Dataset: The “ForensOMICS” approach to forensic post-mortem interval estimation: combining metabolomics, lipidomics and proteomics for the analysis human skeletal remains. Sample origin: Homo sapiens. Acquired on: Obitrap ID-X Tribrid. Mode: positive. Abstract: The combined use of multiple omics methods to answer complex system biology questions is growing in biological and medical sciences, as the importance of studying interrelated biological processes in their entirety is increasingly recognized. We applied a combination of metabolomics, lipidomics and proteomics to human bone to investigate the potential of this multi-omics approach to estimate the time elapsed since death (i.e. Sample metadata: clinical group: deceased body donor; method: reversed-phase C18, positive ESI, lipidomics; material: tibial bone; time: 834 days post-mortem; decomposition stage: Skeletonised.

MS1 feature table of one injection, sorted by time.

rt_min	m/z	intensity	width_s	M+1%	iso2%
2.08	517.3713	2.2e5	3	-	-
2.08	379.3624	2.1e5	16	-	-
2.08	464.3742	2.1e5	14	-	-
2.08	524.4095	2.0e5	6	-	-
2.08	624.9575	2.0e5	10	-	-
2.08	637.1147	1.8e5	3	-	-
2.09	536.3508	4.4e5	4	-	-
2.09	470.3510	3.1e5	24	-	-
2.09	476.3242	1.9e5	5	-	-
2.10	569.0699	2.1e5	13	-	-
2.10	514.3757	2.0e5	14	-	-
2.11	528.4096	6.2e5	7	-	-
2.11	598.4896	2.5e5	9	-	-
2.12	612.5054	2.2e5	9	-	-
2.15	378.3589	9.0e5	7	-	-
2.15	505.3906	8.8e5	21	62	-
2.15	518.3707	8.4e5	4	-	-
2.15	548.7282	8.0e5	6	-	-
2.15	624.4560	7.7e5	4	-	-
2.15	628.4996	7.1e5	14	-	-
2.15	371.3280	7.1e5	5	24	-
2.15	563.0690	7.1e5	21	96	-
2.15	668.4825	6.9e5	14	-	-
2.15	712.5089	6.5e5	14	-	-
2.15	473.3130	6.2e5	6	27	-
2.15	614.4483	6.0e5	9	-	-
2.15	484.3845	6.0e5	6	-	-
2.15	592.4199	5.4e5	21	108	-
2.15	629.4678	5.1e5	4	-	-
2.15	570.4211	5.0e5	10	-	-
2.15	488.3591	4.9e5	7	-	-
2.15	705.0130	4.7e5	5	-	-
2.15	580.4294	4.7e5	10	-	-
2.15	624.5063	4.6e5	5	-	-
2.15	436.4005	4.4e5	5	-	-
2.15	513.8893	4.4e5	17	-	-
2.15	579.4491	4.3e5	6	-	-
2.15	550.4190	4.3e5	5	38	-
2.15	360.3398	4.1e5	3	-	-
2.15	524.7088	4.1e5	2	-	-
2.15	436.3641	4.0e5	4	-	-
2.15	448.3387	3.8e5	7	-	-
2.15	578.4137	3.8e5	18	-	-
2.15	621.7709	3.7e5	27	-	-
2.15	524.4527	3.6e5	4	-	-
2.15	760.4771	3.6e5	5	46	-
2.15	510.4008	3.5e5	12	-	-
2.15	463.3436	3.3e5	7	44	-
2.15	660.9866	3.2e5	16	-	-
2.15	585.4416	3.1e5	14	-	-
2.15	513.3213	3.1e5	4	-	-
2.15	392.3745	3.1e5	6	-	-
2.15	516.3561	3.1e5	2	-	-
2.15	408.3329	2.8e5	27	-	-
2.15	495.2949	2.7e5	3	-	-
2.15	392.3381	2.7e5	10	-	-
2.15	406.2812	2.7e5	3	-	-
2.15	638.9733	2.6e5	32	-	-
2.15	805.5733	2.5e5	7	-	-
2.15	452.2800	2.3e5	7	-	-
2.15	651.7904	2.2e5	8	-	-
2.15	695.5112	2.2e5	7	-	-
2.15	561.4161	2.2e5	4	-	-
2.15	607.4572	2.1e5	5	-	-
2.15	622.4906	2.1e5	5	-	-
2.16	535.9025	5.2e5	32	33	-
2.16	395.3569	2.9e5	6	-	-
2.17	520.3559	7.0e5	5	33	-
2.17	558.3791	6.3e5	4	37	31
2.17	440.3589	4.5e5	6	-	-
2.17	864.6252	4.5e5	3	-	-
2.17	902.5207	4.1e5	4	40	-
2.17	475.2981	3.5e5	4	-	-
2.17	554.4266	2.7e5	19	-	-
2.17	372.3482	2.7e5	5	-	-
2.17	1190.7384	2.6e5	5	-	-
2.17	476.3064	2.5e5	8	-	-
2.17	684.5623	2.5e5	5	-	-
2.17	497.3890	2.5e5	5	-	-
2.17	584.1869	2.3e5	5	-	-
2.17	775.9914	2.2e5	5	-	-
2.17	519.7117	2.2e5	14	-	-
2.17	514.8785	2.1e5	5	-	-
2.17	642.5147	2.1e5	5	-	-
2.17	391.3428	2.0e5	6	-	-
2.17	370.3329	1.9e5	7	-	-
2.17	441.3303	1.8e5	6	-	-
2.18	682.4981	9.6e5	26	-	-
2.18	836.0874	9.0e5	12	-	-
2.18	948.7191	7.8e5	4	-	-
2.18	820.5990	7.5e5	5	21	-
2.18	1036.7715	6.4e5	10	70	-
2.18	1124.8235	5.9e5	10	-	-
2.18	878.6411	5.8e5	8	-	-
2.18	578.0790	5.7e5	11	-	-
2.18	690.4954	5.5e5	8	-	-
2.18	1008.7385	5.4e5	3	46	-
2.18	814.5763	5.3e5	12	-	-
2.18	680.4820	5.1e5	4	-	-
2.18	526.3952	5.0e5	8	-	-
2.18	879.6115	4.9e5	9	-	-
2.18	663.4589	4.6e5	2	-	-
2.18	1052.7664	4.6e5	5	-	-
2.18	876.6612	4.4e5	6	38	-
2.18	832.6352	3.8e5	4	-	-
2.18	728.5887	3.6e5	7	-	-
2.18	922.6665	3.3e5	5	-	-
2.18	585.4770	3.3e5	3	-	-
2.18	923.6377	3.2e5	8	-	-
2.18	480.4268	3.2e5	4	45	-
2.18	509.2915	3.2e5	5	45	-
2.18	862.5273	3.0e5	5	-	-
2.18	1141.8214	2.9e5	5	-	-
2.18	598.4530	2.9e5	10	-	-
2.18	444.3328	2.9e5	5	-	-
2.18	716.4506	2.8e5	4	-	-
2.18	629.5031	2.8e5	7	-	-
2.18	660.5170	2.7e5	5	-	-
2.18	908.6506	2.6e5	5	-	-
2.18	1185.8472	2.5e5	9	-	-
2.18	720.0043	2.4e5	5	-	-
2.18	586.4513	2.4e5	10	-	-
2.18	761.5470	2.3e5	13	-	-
2.18	630.4778	2.3e5	6	-	-
2.18	773.6178	2.2e5	8	-	-
2.18	528.3696	2.1e5	4	-	-
2.18	673.5290	2.1e5	5	-	-
2.18	965.7183	2.1e5	5	-	-
2.18	668.9835	2.0e5	13	-	-
2.18	860.5119	2.0e5	5	-	-
2.18	492.3252	1.9e5	5	-	-
2.18	687.4326	1.9e5	7	-	-
2.19	474.3374	9.4e5	5	41	-
2.19	491.3748	4.1e5	26	-	-
2.20	514.3289	2.4e5	4	-	-
2.21	403.2335	9.0e5	4	17	-
2.21	644.3949	8.7e5	6	47	-
2.21	492.3479	8.0e5	6	38	-
2.21	675.4760	4.1e5	6	-	-
2.21	946.1529	3.7e5	12	-	-
2.21	425.2156	2.8e5	4	-	-
2.21	520.3367	2.2e5	11	-	-
2.21	686.1386	2.2e5	8	-	-
2.21	697.4896	2.1e5	5	91	-
2.23	396.3323	2.3e5	3	-	-
2.25	656.4537	4.6e5	5	89	-
2.25	836.5887	4.4e5	5	-	-
2.25	600.3684	4.0e5	5	47	-
2.25	411.3589	3.8e5	5	-	-
2.25	519.0429	3.4e5	9	-	-
2.25	919.5191	3.0e5	4	-	-
2.25	653.4643	2.9e5	5	50	-
2.25	997.6756	2.6e5	3	-	-
2.25	628.3936	2.0e5	7	-	-
2.25	631.4503	1.9e5	5	96	-
2.26	602.4432	4.7e5	21	-	-
2.26	542.4257	2.9e5	6	-	-
2.26	469.3616	2.9e5	3	-	-
2.26	878.5235	2.6e5	5	57	-
2.26	470.8528	2.0e5	21	-	-
2.28	641.7778	4.9e5	6	96	-
2.28	918.5153	4.3e5	5	-	-
2.28	953.6485	3.6e5	6	87	-
2.28	671.1291	2.9e5	10	98	-
2.28	657.1217	2.6e5	7	-	-
2.28	498.4006	2.5e5	5	-	-
2.28	609.4372	2.3e5	6	84	-
2.29	502.3746	7.9e5	6	32	-
2.29	689.5245	4.8e5	16	24	-
2.29	530.2343	4.4e5	4	31	-
2.29	931.6353	4.3e5	5	110	-
2.29	636.7807	3.4e5	28	-	-
2.29	627.7711	3.1e5	6	-	-
2.29	975.6621	2.3e5	5	122	-
2.29	663.4355	1.8e5	6	-	-
2.29	627.1022	6.0e5	4	84	-
2.29	663.9390	2.9e5	6	-	-
2.29	605.5085	2.4e5	6	-	-
2.29	735.0228	1.9e5	7	-	-
2.29	472.3792	1.8e5	3	-	-
2.31	458.3484	3.3e5	6	-	-
2.31	587.4236	1.9e5	7	-	-
2.32	887.6093	7.3e5	8	90	-
2.32	597.7514	6.9e5	7	113	-
2.32	909.6225	6.1e5	5	84	-
2.32	612.4270	5.7e5	7	107	-
2.32	604.5048	3.7e5	6	-	-
2.32	573.3903	2.5e5	4	-	-
2.32	565.4113	2.0e5	5	49	-
2.33	866.5997	4.5e5	7	-	-
2.33	507.2722	4.3e5	9	38	-
2.33	412.3431	3.0e5	6	-	-
2.33	602.4891	2.3e5	4	-	-
2.33	665.7972	2.1e5	7	116	-
2.34	463.1315	5.8e5	6	48	28
2.34	445.1208	4.1e5	5	37	24
2.34	583.7448	3.7e5	6	-	-
2.34	620.4152	1.9e5	8	-	-
2.35	865.5962	7.5e5	7	93	-
2.35	371.1021	3.1e5	6	39	-
